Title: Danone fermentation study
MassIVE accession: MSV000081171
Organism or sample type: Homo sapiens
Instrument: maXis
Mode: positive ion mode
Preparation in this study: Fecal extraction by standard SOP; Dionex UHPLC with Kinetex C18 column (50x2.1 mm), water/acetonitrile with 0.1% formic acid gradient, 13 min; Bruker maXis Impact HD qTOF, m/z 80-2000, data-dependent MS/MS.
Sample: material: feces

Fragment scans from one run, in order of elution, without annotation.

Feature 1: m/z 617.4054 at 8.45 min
msms:
  617.4120: 100
  615.5798: 10
  614.9261: 7
  226.9536: 7
  615.4835: 5
  99.0827: 5
  216.9249: 4
  615.4320: 4
  117.0894: 3
  80.9467: 3
  594.4129: 3
  595.3893: 3
  184.8887: 3
  613.9061: 3

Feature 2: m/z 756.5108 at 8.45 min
msms:
  756.5109: 100
  754.0306: 19
  226.9530: 11
  337.1010: 9
  754.5184: 9
  117.0887: 8
  158.9651: 8
  175.1310: 6
  184.8872: 6
  563.3726: 6
  273.1832: 5
  313.2039: 5
  429.2809: 5
  746.5280: 4

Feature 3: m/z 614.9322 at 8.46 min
msms:
  611.3887: 100
  612.4125: 91
  611.9016: 50
  594.9078: 46
  184.8861: 42
  614.9239: 42
  157.1227: 41
  90.9772: 40
  226.9512: 40
  588.8964: 36
  337.1040: 26
  301.2094: 23
  313.1762: 23
  490.0685: 23

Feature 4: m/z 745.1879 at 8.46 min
msms:
  745.1782: 100
  742.5075: 48
  742.9919: 42
  743.5060: 31
  273.1856: 24
  226.9500: 20
  215.1440: 19
  200.9495: 18
  175.1333: 16
  472.8918: 15
  214.1416: 14
  117.0883: 14
  353.8199: 13
  331.2151: 13

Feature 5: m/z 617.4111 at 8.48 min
msms:
  617.4087: 100
  615.4397: 14
  157.1245: 7
  352.8063: 6
  615.5583: 6
  206.1416: 5
  615.0635: 5
  594.4005: 5
  595.4169: 4
  573.3629: 4
  243.9424: 4
  244.8395: 4
  582.8585: 4
  310.9955: 3

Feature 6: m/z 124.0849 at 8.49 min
msms:
  124.0861: 100
  105.9579: 3
  122.0915: 2
  115.9604: 2

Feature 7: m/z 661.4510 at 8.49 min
msms:
  661.4565: 100
  252.8763: 17
  184.8891: 10
  157.1181: 9
  337.0985: 8
  456.8301: 7
  659.5237: 7
  226.9444: 6
  214.1404: 6
  659.9472: 6
  297.0793: 6
  465.2069: 6
  621.4146: 5
  313.2035: 5

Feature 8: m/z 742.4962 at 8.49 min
msms:
  742.4963: 100
  87.0427: 27
  128.9514: 20
  226.9292: 18
  226.9506: 18
  337.0974: 18
  719.9958: 18
  678.4359: 16
  175.1342: 15
  344.9021: 15
  400.8917: 15
  435.8443: 14
  418.2586: 14
  710.4321: 14

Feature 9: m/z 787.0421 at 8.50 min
msms:
  787.0444: 100
  784.0632: 6
  785.0687: 4
  784.5665: 3
  226.9513: 3
  785.5333: 3
  117.0905: 2
  783.6030: 1
  775.5259: 1
  216.9243: 1
  447.2858: 1
  784.4991: 1
  757.5383: 1
  779.2094: 1

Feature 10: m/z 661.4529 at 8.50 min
msms:
  661.4489: 100
  226.9508: 6
  524.8231: 5
  625.4147: 5
  320.8574: 5
  184.8919: 4
  592.8149: 4
  319.9913: 4
  346.7870: 4
  310.8384: 4
  498.9001: 4
  456.8461: 3
  558.8781: 3
  658.9616: 3

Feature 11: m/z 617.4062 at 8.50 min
msms:
  617.4083: 100
  614.9203: 15
  615.5754: 9
  615.4712: 8
  582.9062: 8
  615.4014: 7
  99.0837: 6
  587.5543: 6
  527.3545: 6
  235.1562: 5
  252.8775: 5
  614.4761: 5
  472.8896: 5
  121.1024: 5

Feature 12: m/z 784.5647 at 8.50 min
msms:
  784.5596: 100
  226.9486: 76
  331.2115: 46
  389.2581: 33
  764.8502: 29
  215.1383: 26
  531.1329: 25
  778.1779: 24
  233.1704: 24
  559.3545: 23
  781.5461: 23
  487.3239: 23
  728.4418: 22
  369.2538: 20

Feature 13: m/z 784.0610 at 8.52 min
msms:
  784.0584: 100
  117.0899: 38
  233.1767: 30
  226.9488: 25
  175.1285: 24
  780.5199: 22
  775.5599: 20
  780.0345: 20
  186.1216: 18
  244.1579: 18
  273.1905: 17
  647.4307: 15
  679.4440: 15
  115.0737: 15

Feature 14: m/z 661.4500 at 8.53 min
msms:
  661.4514: 100
  659.4790: 7
  658.9764: 4
  206.1385: 3
  218.9162: 3
  157.1193: 3
  226.9574: 3
  659.3633: 2
  337.1113: 2
  99.0791: 2
  524.8428: 2
  320.8648: 2
  658.7950: 2
  430.9307: 2

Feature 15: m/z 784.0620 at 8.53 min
msms:
  784.0734: 100
  226.9538: 34
  184.8906: 25
  244.1616: 25
  117.0908: 24
  563.3697: 21
  621.4064: 21
  175.1327: 19
  777.5371: 19
  157.1273: 16
  677.4528: 16
  781.5145: 15
  198.1221: 15
  429.2786: 15

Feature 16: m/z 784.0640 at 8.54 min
msms:
  784.0679: 100
  226.9505: 16
  175.1306: 14
  215.1421: 13
  244.1702: 13
  781.5133: 13
  782.5372: 11
  621.4221: 11
  157.1220: 11
  313.2014: 11
  101.0964: 10
  389.2485: 10
  775.5367: 9
  776.0554: 9

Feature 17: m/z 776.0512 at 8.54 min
msms:
  117.0901: 100
  186.1237: 42
  215.1407: 37
  302.2054: 30
  331.2234: 25
  244.1608: 24
  273.1877: 21
  389.2519: 19
  226.9495: 19
  233.1803: 19
  175.1310: 18
  291.2137: 18
  447.2936: 17
  679.4861: 16

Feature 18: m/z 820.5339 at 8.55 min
msms:
  787.0430: 100
  786.5425: 71
  787.5480: 31
  788.0475: 16
  788.5476: 13
  785.5253: 10
  787.1959: 10
  158.9623: 10
  786.0496: 9
  558.8635: 9
  216.9202: 9
  244.8419: 9
  786.4728: 8
  490.7977: 8

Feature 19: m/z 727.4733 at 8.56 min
msms:
  727.4741: 100
  724.9960: 12
  725.4944: 10
  87.0443: 9
  704.4654: 4
  226.9480: 3
  725.1443: 2
  705.4637: 2
  337.0940: 2
  524.8273: 2
  184.8875: 1
  591.3578: 1
  200.1169: 1
  203.1267: 1

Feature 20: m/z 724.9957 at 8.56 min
msms:
  724.9971: 100
  704.4699: 82
  226.9490: 73
  87.0444: 60
  704.9684: 59
  320.8665: 31
  252.8740: 27
  705.4708: 27
  229.1442: 26
  316.2003: 26
  685.4394: 24
  216.9245: 24
  681.4650: 24
  723.0131: 21

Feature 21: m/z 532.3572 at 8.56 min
msms:
  532.3585: 100
  226.9505: 46
  158.9651: 22
  530.3405: 11
  497.3271: 10
  530.8351: 10
  529.3865: 9
  530.3798: 8
  184.8836: 8
  529.3433: 8
  526.7701: 8
  521.5563: 7
  128.9492: 6
  416.7304: 6

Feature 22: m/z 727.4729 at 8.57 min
msms:
  727.4733: 100
  724.9965: 13
  725.4976: 9
  87.0429: 5
  200.1180: 4
  704.9821: 3
  704.4709: 2
  725.1526: 2
  226.9470: 1
  705.4775: 1
  184.8883: 1
  145.0832: 1
  158.9627: 1
  287.1872: 1

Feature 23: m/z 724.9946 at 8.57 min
msms:
  724.9898: 100
  87.0445: 62
  704.4686: 47
  704.9727: 38
  252.8796: 19
  705.4705: 18
  337.1017: 17
  226.9492: 16
  531.3105: 16
  287.1822: 15
  158.9658: 14
  145.0880: 12
  417.2452: 11
  203.1241: 11

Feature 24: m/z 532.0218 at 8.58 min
msms:
  532.0246: 100
  226.9504: 52
  184.8908: 17
  529.3809: 15
  158.9610: 12
  480.4191: 11
  528.8950: 11
  530.3417: 11
  163.0013: 10
  362.9291: 9
  496.8408: 9
  232.1129: 8
  185.8899: 8
  90.9717: 8

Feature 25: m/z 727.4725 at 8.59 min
msms:
  727.4743: 100
  724.9952: 11
  725.5016: 10
  87.0429: 6
  704.4674: 3
  229.1423: 3
  704.9738: 2
  675.4509: 2
  705.4902: 2
  686.4350: 1
  252.8722: 1
  724.0137: 1
  226.9469: 1
  81.0302: 1

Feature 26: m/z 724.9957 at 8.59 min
msms:
  724.9977: 100
  87.0440: 55
  704.4661: 52
  704.9692: 38
  200.1201: 26
  184.8888: 24
  87.1139: 20
  158.9659: 20
  226.9390: 18
  287.1846: 15
  722.5093: 15
  721.5194: 15
  675.4476: 14
  531.3271: 14

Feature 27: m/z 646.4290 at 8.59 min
msms:
  646.4274: 100
  337.1031: 39
  184.8955: 11
  235.1635: 10
  644.5088: 9
  611.3989: 7
  628.6756: 7
  644.9075: 7
  388.8579: 7
  507.1171: 7
  514.7370: 6
  594.4014: 6
  99.1157: 6
  170.9659: 6

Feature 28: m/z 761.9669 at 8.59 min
msms:
  727.4769: 100
  727.9716: 59
  226.9528: 41
  728.4982: 31
  728.9742: 23
  758.5231: 21
  624.8491: 20
  758.0226: 20
  262.1947: 18
  99.0775: 17
  175.1349: 16
  337.1042: 16
  717.5258: 12
  117.0877: 11

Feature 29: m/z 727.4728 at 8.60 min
msms:
  727.4725: 100
  724.9952: 11
  725.4894: 10
  87.0439: 3
  226.9515: 3
  704.4665: 2
  704.9752: 2
  320.8648: 2
  420.8905: 1
  200.1226: 1
  725.1121: 1
  705.9596: 1
  724.8038: 1
  184.8920: 1

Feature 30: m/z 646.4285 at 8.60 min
msms:
  646.4277: 100
  337.1057: 11
  644.4334: 7
  623.4270: 6
  226.9557: 5
  81.0279: 5
  611.4096: 4
  182.8948: 4
  643.4910: 4
  177.1236: 4
  580.9395: 4
  158.1243: 3
  226.8766: 3
  234.1985: 3

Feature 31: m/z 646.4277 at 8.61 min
msms:
  646.4263: 100
  337.1111: 8
  644.4568: 7
  184.8867: 7
  206.1373: 4
  643.5033: 4
  643.5429: 3
  623.4234: 3
  623.9279: 2
  235.1559: 2
  226.9510: 2
  344.9210: 2
  337.0461: 2
  362.9335: 2

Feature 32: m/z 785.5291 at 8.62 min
msms:
  785.5328: 100
  226.9516: 7
  117.0932: 6
  783.5662: 5
  365.1340: 5
  331.2226: 4
  783.0674: 4
  99.0795: 4
  371.2427: 4
  389.2454: 4
  184.8907: 3
  244.1702: 3
  763.5085: 3
  698.9672: 3

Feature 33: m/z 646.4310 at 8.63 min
msms:
  646.4280: 100
  337.1019: 12
  644.4618: 9
  643.9442: 6
  623.4211: 4
  99.0804: 4
  226.9485: 3
  633.4538: 3
  81.0277: 3
  611.4241: 2
  293.2042: 2
  644.5507: 2
  611.8956: 2
  630.6597: 2

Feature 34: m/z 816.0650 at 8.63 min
msms:
  816.0651: 100
  226.9503: 25
  814.5270: 24
  813.5751: 14
  787.0138: 13
  786.5399: 12
  813.0843: 11
  785.5431: 11
  787.5836: 10
  404.9167: 10
  398.4438: 9
  814.0931: 8
  608.8765: 7
  158.9581: 7

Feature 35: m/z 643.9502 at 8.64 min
msms:
  640.4124: 100
  640.9173: 94
  641.4212: 65
  157.1222: 39
  611.3691: 36
  427.2740: 23
  643.9456: 22
  641.5003: 21
  623.4181: 20
  640.5663: 20
  372.2679: 18
  506.7845: 18
  641.9202: 18
  346.7860: 15

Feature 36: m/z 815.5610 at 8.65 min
msms:
  815.5640: 100
  226.9494: 5
  117.0906: 5
  813.5951: 4
  787.0462: 4
  734.2987: 3
  786.5517: 3
  812.0430: 3
  727.9680: 3
  813.0933: 3
  465.2316: 3
  762.1650: 2
  363.9241: 2
  751.5119: 2

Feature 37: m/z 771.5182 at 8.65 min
msms:
  771.5175: 100
  226.9489: 57
  430.9085: 25
  158.9607: 23
  115.0732: 21
  498.9026: 20
  748.5060: 15
  337.1071: 14
  359.1978: 13
  769.5422: 13
  215.1408: 11
  330.2468: 11
  661.7695: 11
  769.0513: 11

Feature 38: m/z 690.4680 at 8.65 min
msms:
  690.4722: 100
  226.9550: 32
  488.7709: 20
  216.9204: 18
  352.8050: 18
  184.8845: 17
  686.7938: 14
  688.5012: 14
  337.1002: 14
  688.5853: 14
  218.9211: 13
  677.6543: 12
  488.8750: 11
  150.1349: 10

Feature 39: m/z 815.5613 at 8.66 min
msms:
  815.5618: 100
  813.0863: 5
  813.5790: 4
  813.6126: 3
  117.0877: 3
  175.1327: 3
  184.8867: 3
  787.0445: 2
  252.8825: 2
  786.5351: 2
  90.9739: 2
  226.9484: 2
  729.5131: 2
  158.9685: 2

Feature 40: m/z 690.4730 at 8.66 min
msms:
  690.4719: 100
  226.9509: 22
  687.4629: 12
  87.0437: 11
  687.9922: 10
  687.5225: 8
  688.4932: 8
  420.7838: 8
  391.2939: 7
  643.4498: 7
  686.5383: 6
  352.9019: 6
  680.0024: 6
  664.0867: 6

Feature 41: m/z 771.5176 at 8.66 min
msms:
  771.5158: 100
  158.9648: 43
  226.9504: 26
  430.9099: 25
  769.5265: 21
  498.9015: 18
  244.1584: 16
  712.7755: 14
  313.0901: 13
  749.5142: 12
  242.9318: 12
  362.8770: 12
  446.2863: 12
  500.9680: 12

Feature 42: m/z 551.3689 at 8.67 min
msms:
  551.3771: 100
  165.0632: 12
  415.9184: 10
  317.9096: 10
  484.2968: 9
  299.3498: 8
  531.3546: 8
  549.1276: 8
  158.9586: 8
  226.9455: 8
  328.8521: 8
  337.8375: 8
  90.9751: 7
  340.3220: 7

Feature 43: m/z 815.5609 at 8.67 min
msms:
  815.5619: 100
  813.0795: 6
  813.5897: 6
  226.9558: 2
  117.0906: 2
  244.1657: 2
  804.5728: 1
  186.1259: 1
  786.5324: 1
  184.8853: 1
  215.1532: 1
  387.2236: 1
  90.9771: 1
  786.0275: 1

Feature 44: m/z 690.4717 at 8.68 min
msms:
  690.4735: 100
  688.4990: 7
  216.9218: 5
  420.8965: 5
  621.4175: 4
  226.9503: 4
  284.8063: 4
  264.1849: 3
  430.9050: 3
  158.9615: 3
  184.8900: 3
  679.4760: 3
  643.4488: 3
  457.3038: 3

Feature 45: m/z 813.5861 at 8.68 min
msms:
  813.5806: 100
  175.1317: 72
  184.8878: 64
  226.9502: 50
  90.9764: 37
  505.3416: 35
  809.5440: 35
  389.2506: 34
  233.1802: 33
  764.2219: 33
  563.3875: 30
  637.8929: 30
  811.2820: 29
  679.4540: 28

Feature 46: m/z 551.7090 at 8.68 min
msms:
  551.7084: 100
  158.9625: 8
  282.2780: 8
  313.2138: 7
  369.2483: 7
  227.9531: 7
  129.9508: 6
  184.8858: 6
  358.8011: 6
  412.9186: 6
  218.9258: 6
  298.3092: 6
  346.7923: 6
  229.1491: 6

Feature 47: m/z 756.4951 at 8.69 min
msms:
  756.4954: 100
  337.1041: 58
  754.5141: 13
  754.0156: 13
  338.1086: 7
  733.9920: 4
  87.0454: 4
  90.9782: 3
  226.9482: 3
  733.4997: 2
  442.3006: 2
  200.1210: 2
  99.0798: 2
  216.9189: 2

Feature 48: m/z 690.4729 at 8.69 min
msms:
  690.4761: 100
  688.4819: 7
  216.9213: 6
  353.8011: 6
  352.7936: 4
  688.0135: 4
  87.0452: 4
  235.1594: 3
  218.9170: 3
  184.8919: 3
  688.4191: 3
  158.9696: 3
  687.4385: 3
  584.8540: 3

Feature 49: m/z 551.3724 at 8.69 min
msms:
  551.3721: 100
  298.3561: 6
  389.2552: 5
  226.9491: 5
  215.1441: 5
  183.1944: 4
  430.4235: 4
  535.5156: 4
  298.3243: 4
  516.3381: 4
  549.3029: 4
  549.3479: 4
  449.2942: 3
  80.9468: 3

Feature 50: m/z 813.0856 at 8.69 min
msms:
  813.0819: 100
  175.1337: 35
  226.9568: 31
  387.2288: 25
  215.1430: 21
  117.0910: 20
  563.3690: 20
  186.1258: 18
  811.5544: 17
  331.2116: 16
  184.8869: 15
  255.1537: 15
  243.9401: 14
  389.2433: 14

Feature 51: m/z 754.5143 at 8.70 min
msms:
  337.1022: 100
  754.5162: 21
  338.1092: 16
  733.5020: 13
  87.0443: 12
  733.9946: 10
  226.9486: 10
  734.4985: 9
  751.5070: 8
  704.4822: 7
  229.1414: 6
  252.8755: 5
  338.0716: 5
  710.9830: 5

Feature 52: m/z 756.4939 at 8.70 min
msms:
  756.4946: 100
  337.1053: 32
  754.5164: 15
  754.0163: 13
  338.1060: 7
  733.4982: 4
  87.0446: 4
  226.9489: 3
  203.1287: 2
  734.0021: 2
  339.1088: 2
  734.4992: 2
  727.4730: 2
  258.1610: 1

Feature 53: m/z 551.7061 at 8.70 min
msms:
  551.7064: 100
  226.9519: 12
  90.9763: 7
  298.3495: 6
  81.0311: 6
  216.9268: 5
  214.2240: 5
  184.8902: 4
  215.1569: 4
  164.9103: 4
  548.3732: 4
  438.8499: 3
  506.3119: 3
  502.8566: 3

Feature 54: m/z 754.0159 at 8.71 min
msms:
  337.1034: 100
  754.0165: 42
  87.0435: 18
  733.4862: 15
  226.9521: 13
  733.9864: 11
  734.5040: 10
  338.1097: 7
  184.8899: 6
  625.8945: 6
  533.3339: 5
  752.5116: 5
  200.1230: 4
  203.1263: 4

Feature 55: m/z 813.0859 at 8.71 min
msms:
  813.0818: 100
  505.3347: 40
  679.4640: 36
  226.9506: 35
  117.0895: 28
  447.2941: 26
  273.1803: 26
  621.4185: 25
  389.2458: 24
  81.0314: 24
  99.0818: 23
  200.9541: 23
  737.5113: 18
  786.5629: 18

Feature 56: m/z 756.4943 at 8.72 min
msms:
  756.4953: 100
  337.1042: 28
  754.0162: 13
  754.5153: 8
  87.0441: 5
  338.1082: 4
  733.9936: 3
  733.4903: 2
  226.9474: 1
  229.1450: 1
  734.5035: 1
  145.0846: 1
  734.9833: 1
  258.1649: 1

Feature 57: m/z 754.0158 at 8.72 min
msms:
  337.1044: 100
  754.0171: 33
  87.0442: 27
  338.1057: 24
  733.4973: 23
  733.9980: 17
  751.5085: 10
  261.1690: 7
  734.4732: 6
  704.4844: 6
  229.1447: 6
  441.3032: 4
  705.4694: 4
  337.0177: 4

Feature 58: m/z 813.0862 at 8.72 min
msms:
  813.0823: 100
  175.1348: 23
  226.9509: 21
  447.2879: 19
  215.1452: 17
  737.5014: 16
  505.3357: 14
  619.4207: 14
  117.0919: 14
  414.7837: 13
  157.1168: 12
  621.4130: 11
  186.1248: 11
  284.8154: 10

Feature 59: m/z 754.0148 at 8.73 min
msms:
  337.1043: 100
  754.0171: 55
  87.0441: 21
  338.1057: 20
  733.4899: 16
  226.9486: 12
  733.9980: 10
  203.1278: 10
  751.5412: 8
  229.1425: 5
  337.0540: 5
  750.4913: 4
  357.1844: 4
  158.9635: 4

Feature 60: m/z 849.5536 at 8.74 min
msms:
  816.0598: 100
  815.5602: 89
  816.5648: 49
  817.0665: 29
  226.9516: 19
  817.5638: 11
  814.5569: 10
  816.5116: 10
  158.9669: 10
  81.0303: 10
  805.5212: 9
  847.5986: 8
  779.5131: 8
  806.5448: 7

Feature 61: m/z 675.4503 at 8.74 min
msms:
  675.4495: 100
  337.1033: 16
  672.9669: 15
  206.1376: 14
  184.8890: 13
  200.9512: 12
  226.9434: 10
  365.1320: 10
  226.9590: 9
  215.1714: 8
  366.1442: 7
  164.9180: 6
  264.1706: 6
  380.2562: 6

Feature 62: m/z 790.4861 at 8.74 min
msms:
  756.4948: 100
  756.9965: 77
  787.0377: 48
  787.5495: 40
  786.5371: 30
  757.4943: 25
  184.8891: 23
  763.8404: 17
  233.1665: 16
  758.0165: 15
  787.4905: 13
  257.1867: 12
  786.6336: 12
  764.5309: 11

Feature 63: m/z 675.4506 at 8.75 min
msms:
  675.4537: 100
  672.9742: 17
  87.0436: 14
  673.4927: 11
  672.5076: 11
  365.1401: 10
  184.8848: 7
  337.1116: 7
  117.0938: 6
  157.1245: 6
  654.9384: 6
  404.9216: 5
  631.3817: 5
  252.8746: 5

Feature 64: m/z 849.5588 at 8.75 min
msms:
  815.5627: 100
  816.0630: 62
  816.5559: 46
  158.9638: 25
  817.0693: 17
  226.9545: 11
  817.5609: 10
  184.8898: 9
  815.0533: 8
  814.5530: 7
  101.0706: 6
  216.9215: 6
  845.6111: 6
  818.0546: 6

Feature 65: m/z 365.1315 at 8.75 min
msms:
  365.1352: 100
  226.9509: 11
  90.9763: 8
  158.9622: 5
  363.2389: 3
  362.2399: 3
  184.8874: 3
  252.8677: 2
  341.4226: 2
  220.8757: 2
  253.8913: 2
  176.9750: 1
  270.8891: 1
  185.8871: 1

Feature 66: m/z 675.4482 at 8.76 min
msms:
  675.4502: 100
  365.1336: 7
  673.4717: 7
  99.0811: 6
  672.9677: 6
  337.1065: 5
  338.1080: 5
  226.9531: 4
  184.8899: 4
  293.2056: 3
  336.9212: 3
  158.9588: 3
  652.9727: 3
  157.1243: 3

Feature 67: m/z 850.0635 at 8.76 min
msms:
  815.5701: 100
  816.0648: 78
  816.5654: 31
  817.0701: 16
  817.5765: 13
  815.0552: 12
  184.8910: 9
  814.5502: 9
  827.5541: 7
  158.9690: 7
  845.5754: 6
  846.5812: 6
  362.9195: 6
  847.6545: 6

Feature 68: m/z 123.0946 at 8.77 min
msms:
  123.0930: 100
  122.0963: 55
  121.9648: 23
  123.0609: 7

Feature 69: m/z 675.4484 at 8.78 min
msms:
  675.4491: 100
  673.4788: 9
  672.9672: 8
  365.1361: 6
  226.9464: 4
  652.4474: 4
  337.1048: 4
  206.1376: 3
  672.5137: 3
  631.4050: 3
  200.9516: 3
  157.1223: 3
  293.1979: 2
  540.8997: 2

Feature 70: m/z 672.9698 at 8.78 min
msms:
  669.9338: 100
  669.4365: 73
  672.9656: 64
  670.4368: 53
  226.9520: 29
  670.9387: 24
  652.4424: 20
  313.1974: 17
  200.9530: 15
  644.1188: 14
  669.5408: 14
  671.4310: 14
  369.8878: 13
  669.6164: 13

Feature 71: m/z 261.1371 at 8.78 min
msms:
  205.0995: 100
  90.9791: 65
  243.1626: 62
  125.0326: 54

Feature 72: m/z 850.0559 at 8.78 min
msms:
  815.5642: 100
  816.0691: 51
  816.5588: 26
  817.0671: 22
  226.9522: 17
  815.0488: 7
  814.5460: 7
  817.5801: 7
  158.9624: 6
  815.4932: 6
  320.8644: 6
  815.9996: 6
  252.8726: 6
  216.9214: 5

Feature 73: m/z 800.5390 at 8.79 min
msms:
  800.5354: 100
  226.9521: 42
  117.0910: 32
  244.1681: 20
  430.9113: 20
  447.2941: 18
  186.1228: 17
  252.8726: 16
  273.1884: 16
  362.9167: 14
  233.1751: 14
  389.2637: 14
  498.8966: 13
  331.2105: 12

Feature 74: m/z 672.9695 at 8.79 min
msms:
  669.9348: 100
  672.9683: 59
  669.4268: 56
  670.4365: 54
  652.4458: 37
  200.9481: 36
  157.1211: 30
  226.9472: 28
  671.4449: 23
  184.8910: 21
  670.9815: 19
  385.2209: 18
  670.9444: 18
  670.5008: 17

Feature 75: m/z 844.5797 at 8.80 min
msms:
  844.5818: 100
  815.5613: 54
  816.0638: 54
  841.5715: 47
  840.9097: 37
  841.2246: 26
  226.9473: 25
  841.8979: 24
  816.5520: 23
  184.8915: 20
  842.1039: 19
  815.0609: 13
  808.0005: 13
  814.5731: 13

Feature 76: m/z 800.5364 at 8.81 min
msms:
  800.5341: 100
  226.9494: 54
  186.1246: 33
  244.1651: 29
  175.1309: 24
  158.9663: 23
  87.0442: 20
  798.0643: 17
  215.1457: 15
  294.9333: 15
  235.1621: 14
  252.8717: 14
  389.2447: 14
  797.5573: 14

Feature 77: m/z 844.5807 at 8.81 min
msms:
  844.5829: 100
  815.5536: 34
  365.1365: 24
  816.0593: 21
  841.2496: 18
  226.9480: 17
  814.5419: 16
  841.5562: 13
  841.9099: 12
  200.9521: 11
  842.2360: 11
  816.5597: 9
  840.9083: 9
  842.1593: 9

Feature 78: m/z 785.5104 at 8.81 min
msms:
  785.5173: 100
  365.1358: 33
  783.5388: 20
  764.1646: 13
  762.5114: 12
  783.1945: 11
  90.9799: 10
  783.0401: 9
  762.9985: 8
  764.2063: 7
  763.4702: 7
  184.8870: 6
  781.5598: 6
  320.8637: 5

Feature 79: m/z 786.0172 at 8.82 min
msms:
  786.0149: 100
  783.0474: 17
  783.5336: 15
  365.1270: 13
  763.0104: 13
  762.5118: 9
  784.0414: 7
  764.1828: 6
  87.0425: 6
  226.9495: 6
  158.9615: 5
  216.9237: 5
  733.4958: 5
  366.1454: 5

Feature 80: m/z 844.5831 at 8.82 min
msms:
  844.5809: 100
  841.5811: 16
  365.1334: 16
  815.5695: 14
  840.9064: 9
  200.9508: 8
  816.0564: 8
  90.9761: 7
  184.8879: 7
  158.9635: 7
  842.5991: 7
  842.1176: 5
  243.9437: 5
  841.9119: 5

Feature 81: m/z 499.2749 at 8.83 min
msms:
  226.9502: 100
  499.2704: 43
  90.9761: 26
  158.9640: 23
  320.8647: 20
  184.8860: 19
  294.9332: 11
  165.9228: 10
  497.3430: 9
  328.9775: 8
  346.7637: 8
  362.9329: 7
  404.7444: 7
  252.8712: 7

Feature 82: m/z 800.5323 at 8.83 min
msms:
  800.5362: 100
  226.9524: 31
  184.8868: 22
  158.9627: 21
  430.9063: 20
  798.5585: 17
  798.0614: 12
  362.9230: 10
  778.0350: 10
  566.8834: 10
  306.2789: 10
  447.3049: 10
  117.0923: 9
  797.5537: 9

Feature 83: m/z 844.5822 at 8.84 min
msms:
  844.5820: 100
  842.0994: 6
  815.5652: 6
  841.5756: 6
  841.2426: 5
  842.6123: 4
  184.8895: 4
  226.9492: 3
  840.8796: 3
  841.8944: 3
  216.9250: 2
  712.3183: 2
  840.5991: 2
  158.9654: 2

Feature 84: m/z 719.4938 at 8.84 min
msms:
  719.4958: 100
  717.0148: 10
  184.8892: 9
  243.9443: 7
  447.9039: 7
  158.9649: 6
  226.9537: 6
  411.7542: 6
  90.9761: 6
  216.9229: 6
  173.0969: 5
  377.1324: 5
  250.8827: 5
  716.1674: 5

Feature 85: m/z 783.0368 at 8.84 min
msms:
  783.0434: 100
  87.0428: 89
  762.5042: 58
  779.5134: 44
  763.0085: 33
  779.5556: 32
  226.9531: 31
  739.5049: 30
  734.5056: 23
  174.9521: 21
  763.3627: 21
  763.5226: 21
  365.1352: 21
  203.1281: 20

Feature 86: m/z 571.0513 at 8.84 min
msms:
  571.0469: 100
  158.9650: 14
  170.8638: 11
  226.9590: 11
  400.9053: 9
  552.0397: 8
  569.4756: 8
  134.9933: 8
  433.9969: 8
  402.1317: 8
  567.3688: 8
  81.0317: 7
  319.9314: 7
  135.0123: 7

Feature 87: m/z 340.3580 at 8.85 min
msms:
  340.3557: 100
  338.1013: 11
  111.1151: 6
  253.8759: 5
  155.0276: 4
  170.1888: 4
  176.0260: 3
  268.2665: 3
  143.0515: 3
  185.8736: 3
  80.9439: 3
  152.1437: 3
  322.2526: 3
  163.0748: 3

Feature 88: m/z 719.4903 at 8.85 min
msms:
  719.4932: 100
  226.9492: 10
  716.9985: 7
  362.9260: 6
  158.9673: 6
  320.8678: 4
  362.7594: 4
  182.8994: 4
  181.9498: 4
  200.1139: 3
  481.9258: 3
  299.0031: 3
  715.5490: 3
  583.8899: 3

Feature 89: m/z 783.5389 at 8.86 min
msms:
  762.5065: 100
  783.5323: 70
  763.5157: 61
  763.0081: 56
  87.0446: 49
  226.9494: 45
  733.4963: 23
  739.4997: 22
  184.8848: 20
  81.0301: 20
  226.1147: 19
  313.1963: 18
  183.0656: 17
  310.8267: 17

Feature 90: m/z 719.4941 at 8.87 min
msms:
  719.4935: 100
  717.0143: 7
  717.5233: 6
  226.9505: 5
  184.8909: 3
  87.0430: 3
  650.7812: 2
  264.1792: 2
  215.1624: 2
  362.9270: 2
  158.9653: 2
  252.8730: 2
  203.1139: 2
  117.0894: 2

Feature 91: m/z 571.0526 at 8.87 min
msms:
  571.0516: 100
  226.9509: 6
  216.9202: 4
  337.1058: 3
  487.3161: 3
  568.8757: 3
  106.9716: 3
  245.0855: 3
  267.1776: 3
  311.2920: 3
  552.7050: 3
  302.2020: 3
  346.7915: 2
  568.6023: 2
